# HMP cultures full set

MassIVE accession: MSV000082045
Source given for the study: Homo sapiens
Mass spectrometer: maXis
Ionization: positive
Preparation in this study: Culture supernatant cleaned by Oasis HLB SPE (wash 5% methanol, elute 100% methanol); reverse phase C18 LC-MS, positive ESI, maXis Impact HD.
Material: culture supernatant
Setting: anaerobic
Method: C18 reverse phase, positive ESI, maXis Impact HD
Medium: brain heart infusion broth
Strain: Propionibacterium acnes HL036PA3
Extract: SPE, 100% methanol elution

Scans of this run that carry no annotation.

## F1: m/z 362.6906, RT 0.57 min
129.1013 ... 1.00, 251.1469 ... 0.81, 169.1108 ... 0.54, 249.1014 ... 0.52, 201.1263 ... 0.44
244.1301 ... 0.40, 159.0890 ... 0.36, 110.0721 ... 0.36, 175.1184 ... 0.32, 304.1384 ... 0.32

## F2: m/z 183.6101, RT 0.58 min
86.0964 ... 1.00, 110.0704 ... 0.92, 116.0678 ... 0.29, 156.0756 ... 0.13, 138.0679 ... 0.11
159.9720 ... 0.10, 111.0691 ... 0.08, 83.0564 ... 0.06, 99.9407 ... 0.05, 130.1051 ... 0.05

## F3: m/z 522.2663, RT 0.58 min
522.2704 ... 1.00, 341.2141 ... 0.26, 244.1649 ... 0.18, 136.0772 ... 0.11, 275.1497 ... 0.09
147.1140 ... 0.07, 112.0863 ... 0.06, 157.1124 ... 0.05, 342.2192 ... 0.05, 203.1028 ... 0.05

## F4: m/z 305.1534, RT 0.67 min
244.1408 ... 1.00, 227.1139 ... 0.81, 152.0548 ... 0.59, 136.0635 ... 0.50, 136.0750 ... 0.50
127.0870 ... 0.49, 155.0820 ... 0.29, 203.0994 ... 0.28, 86.0935 ... 0.24, 247.1090 ... 0.22

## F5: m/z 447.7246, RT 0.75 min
244.1276 ... 1.00, 374.6962 ... 0.55, 198.1055 ... 0.54, 147.0770 ... 0.44, 197.1037 ... 0.40
214.1298 ... 0.38, 110.0711 ... 0.33, 138.0629 ... 0.30, 445.2379 ... 0.29, 384.1874 ... 0.29

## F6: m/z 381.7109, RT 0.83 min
136.0758 ... 1.00, 215.1385 ... 0.23, 129.1021 ... 0.23, 181.0971 ... 0.15, 239.1508 ... 0.11
240.1343 ... 0.11, 91.0542 ... 0.10, 119.0495 ... 0.10, 147.0432 ... 0.10, 292.1291 ... 0.09

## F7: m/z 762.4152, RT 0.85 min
762.4107 ... 1.00, 129.1004 ... 0.21, 240.1319 ... 0.17, 136.0777 ... 0.12, 548.2720 ... 0.07
724.3463 ... 0.07, 215.1322 ... 0.07, 702.2047 ... 0.07, 181.0990 ... 0.06, 292.1392 ... 0.06

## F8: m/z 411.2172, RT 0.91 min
187.1067 ... 1.00, 155.0827 ... 0.29, 411.2194 ... 0.28, 318.1652 ... 0.28, 311.1795 ... 0.23
368.1987 ... 0.18, 367.1978 ... 0.18, 127.0865 ... 0.16, 366.6908 ... 0.13, 233.1285 ... 0.13

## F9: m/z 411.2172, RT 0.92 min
187.1060 ... 1.00, 411.2223 ... 0.32, 366.6928 ... 0.29, 155.0809 ... 0.24, 233.1319 ... 0.17
267.1500 ... 0.15, 86.0616 ... 0.13, 311.1830 ... 0.13, 283.1924 ... 0.12, 318.1653 ... 0.11

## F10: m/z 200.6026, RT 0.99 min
120.0798 ... 1.00, 110.0712 ... 0.40, 104.0632 ... 0.12, 166.0644 ... 0.11, 162.0966 ... 0.08
102.0458 ... 0.07, 151.1203 ... 0.07, 170.0554 ... 0.06, 153.9607 ... 0.06, 111.0730 ... 0.06

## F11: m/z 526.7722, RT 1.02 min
203.0988 ... 1.00, 526.7729 ... 0.98, 425.7252 ... 0.33, 110.0708 ... 0.31, 178.1365 ... 0.31
251.1533 ... 0.27, 425.2206 ... 0.26, 129.0998 ... 0.25, 474.7628 ... 0.24, 318.6822 ... 0.19

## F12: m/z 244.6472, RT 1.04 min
197.0925 ... 1.00, 198.0955 ... 0.16, 217.1312 ... 0.13, 141.0661 ... 0.13, 84.0805 ... 0.10
130.0838 ... 0.08, 147.1152 ... 0.08, 129.1036 ... 0.07, 181.0960 ... 0.05, 226.1542 ... 0.04

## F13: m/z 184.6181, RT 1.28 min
110.0712 ... 1.00, 86.0966 ... 0.32, 156.0741 ... 0.16, 132.1032 ... 0.14, 138.0649 ... 0.14
166.0571 ... 0.12, 111.0742 ... 0.10, 84.9594 ... 0.08, 125.9905 ... 0.08, 179.1532 ... 0.06

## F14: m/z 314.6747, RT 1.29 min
143.1194 ... 1.00, 86.0975 ... 0.54, 129.1008 ... 0.40, 97.0276 ... 0.36, 258.1517 ... 0.29
116.0688 ... 0.28, 150.0606 ... 0.22, 130.1098 ... 0.21, 139.0789 ... 0.21, 287.8397 ... 0.21

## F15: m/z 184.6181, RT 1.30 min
110.0705 ... 1.00, 86.0966 ... 0.34, 166.0568 ... 0.14, 111.0730 ... 0.11, 162.0066 ... 0.10
156.0783 ... 0.09, 138.0690 ... 0.07, 93.0441 ... 0.05, 110.0430 ... 0.04, 139.0716 ... 0.04

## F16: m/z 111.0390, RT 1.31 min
88.0240 ... 1.00, 97.0284 ... 0.67, 87.0042 ... 0.54, 96.0093 ... 0.20, 90.0101 ... 0.11
105.0126 ... 0.11, 95.0459 ... 0.09, 100.0351 ... 0.09, 99.0133 ... 0.09, 79.0135 ... 0.08

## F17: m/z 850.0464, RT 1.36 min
807.9987 ... 1.00, 676.0031 ... 0.16, 808.9899 ... 0.14, 245.9323 ... 0.14, 850.0580 ... 0.12
248.9199 ... 0.09, 431.9368 ... 0.09, 484.2363 ... 0.08, 225.9245 ... 0.08, 387.2653 ... 0.08

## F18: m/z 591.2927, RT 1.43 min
591.2961 ... 1.00, 332.1457 ... 0.37, 110.0716 ... 0.21, 223.1546 ... 0.17, 178.1353 ... 0.14
517.7691 ... 0.12, 148.0584 ... 0.10, 251.1568 ... 0.09, 504.2729 ... 0.09, 129.0984 ... 0.07

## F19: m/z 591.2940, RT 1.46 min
591.2922 ... 1.00, 223.1561 ... 0.37, 110.0701 ... 0.35, 332.1459 ... 0.34, 178.1341 ... 0.27
251.1474 ... 0.15, 129.1026 ... 0.13, 148.0592 ... 0.10, 518.2780 ... 0.10, 206.1326 ... 0.09

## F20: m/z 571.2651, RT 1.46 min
571.2638 ... 1.00, 255.1457 ... 0.09, 167.0816 ... 0.07, 312.1700 ... 0.05, 152.0833 ... 0.03
187.1089 ... 0.03, 569.2063 ... 0.02, 373.2086 ... 0.02, 417.1735 ... 0.02, 127.0863 ... 0.02

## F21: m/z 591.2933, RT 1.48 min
591.2919 ... 1.00, 332.1425 ... 0.55, 224.1548 ... 0.21, 517.7769 ... 0.21, 110.0719 ... 0.21
178.1343 ... 0.20, 138.0645 ... 0.14, 171.0720 ... 0.13, 251.1488 ... 0.12, 223.1523 ... 0.12

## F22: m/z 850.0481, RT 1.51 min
808.0029 ... 1.00, 809.0042 ... 0.33, 850.0550 ... 0.19, 563.9697 ... 0.08, 283.1053 ... 0.07
807.9105 ... 0.07, 245.9288 ... 0.05, 543.9452 ... 0.05, 472.9518 ... 0.05, 675.9620 ... 0.05

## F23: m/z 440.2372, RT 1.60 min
155.0812 ... 1.00, 127.0853 ... 0.91, 411.7312 ... 0.50, 278.1473 ... 0.46, 325.1828 ... 0.42
412.2244 ... 0.42, 268.1705 ... 0.38, 86.0978 ... 0.33, 279.1461 ... 0.31, 230.1112 ... 0.24

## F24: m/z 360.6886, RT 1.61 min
116.0682 ... 1.00, 360.6884 ... 0.76, 110.0701 ... 0.57, 289.1584 ... 0.39, 335.0841 ... 0.23
176.1158 ... 0.13, 198.1293 ... 0.12, 333.0566 ... 0.12, 84.0837 ... 0.11, 235.1208 ... 0.09

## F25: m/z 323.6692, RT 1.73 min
120.0797 ... 1.00, 177.0997 ... 0.59, 222.1241 ... 0.20, 171.0788 ... 0.16, 178.1076 ... 0.14
84.0789 ... 0.13, 205.0925 ... 0.13, 86.0598 ... 0.11, 255.1491 ... 0.11, 272.1663 ... 0.10

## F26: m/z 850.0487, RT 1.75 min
808.0016 ... 1.00, 809.0022 ... 0.22, 850.0419 ... 0.20, 675.9747 ... 0.19, 245.9335 ... 0.15
583.9767 ... 0.10, 807.9249 ... 0.10, 246.9221 ... 0.09, 693.9662 ... 0.09, 543.9531 ... 0.08

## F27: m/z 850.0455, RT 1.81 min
808.0002 ... 1.00, 809.0065 ... 0.21, 245.9368 ... 0.13, 850.0448 ... 0.10, 675.9645 ... 0.08
655.9820 ... 0.06, 242.0926 ... 0.06, 310.0675 ... 0.05, 246.9227 ... 0.05, 563.9631 ... 0.05

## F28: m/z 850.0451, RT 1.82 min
807.9975 ... 1.00, 809.0012 ... 0.21, 675.9899 ... 0.12, 850.0573 ... 0.07, 245.9347 ... 0.07
237.9445 ... 0.06, 381.8131 ... 0.06, 324.1006 ... 0.05, 539.5756 ... 0.05, 246.9144 ... 0.05

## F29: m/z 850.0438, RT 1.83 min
808.0013 ... 1.00, 850.0441 ... 0.19, 675.9846 ... 0.17, 809.0084 ... 0.17, 655.9756 ... 0.09
339.9442 ... 0.08, 245.9359 ... 0.08, 319.9390 ... 0.08, 164.9657 ... 0.07, 563.9731 ... 0.07

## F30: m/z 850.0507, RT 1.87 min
807.9989 ... 1.00, 850.0571 ... 0.17, 245.9364 ... 0.15, 675.9713 ... 0.12, 185.9497 ... 0.12
809.0074 ... 0.12, 175.9869 ... 0.10, 583.9808 ... 0.08, 563.9614 ... 0.08, 248.9219 ... 0.07
